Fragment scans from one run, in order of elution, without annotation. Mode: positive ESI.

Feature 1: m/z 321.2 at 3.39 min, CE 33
m/e | intensity
---: | ---:
164.1 | 34
182.0 | 999
303.1 | 114

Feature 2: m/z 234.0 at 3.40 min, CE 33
m/e | intensity
---: | ---:
197.9 | 23
215.0 | 22
217.1 | 999

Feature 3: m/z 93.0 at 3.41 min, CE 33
m/e | intensity
---: | ---:
73.9 | 16
74.9 | 16
92.9 | 999

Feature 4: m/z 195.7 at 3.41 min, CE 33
m/e | intensity
---: | ---:
135.9 | 25
163.1 | 164
164.0 | 999
177.0 | 368
178.0 | 86
178.9 | 28
181.7 | 60

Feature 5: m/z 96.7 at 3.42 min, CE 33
m/e | intensity
---: | ---:
68.9 | 14
96.9 | 999

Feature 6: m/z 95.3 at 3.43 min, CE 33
m/e | intensity
---: | ---:
67.0 | 7
95.0 | 999

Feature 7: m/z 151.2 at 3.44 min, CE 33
m/e | intensity
---: | ---:
122.1 | 32
123.0 | 999
124.0 | 226
151.0 | 270

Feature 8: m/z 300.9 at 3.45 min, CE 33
m/e | intensity
---: | ---:
123.0 | 21
150.0 | 195
151.1 | 999
245.1 | 119
268.1 | 96
269.1 | 24
281.9 | 28
283.2 | 247
284.3 | 24
285.7 | 27

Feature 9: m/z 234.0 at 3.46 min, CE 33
m/e | intensity
---: | ---:
151.1 | 88
215.2 | 36
216.1 | 24
217.0 | 999

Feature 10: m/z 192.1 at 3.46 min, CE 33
m/e | intensity
---: | ---:
175.0 | 999

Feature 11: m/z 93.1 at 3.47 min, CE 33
m/e | intensity
---: | ---:
60.9 | 20
93.2 | 999

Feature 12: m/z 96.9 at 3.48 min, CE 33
m/e | intensity
---: | ---:
54.9 | 8
68.9 | 7
96.8 | 999

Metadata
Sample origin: Nicotiana tabacum
Run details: method: LC-MS positive ion mode, Thermo LTQ; strain: White Burley; material: leaf
Dataset: M-CMV infected Nicotiana tabacum
Repository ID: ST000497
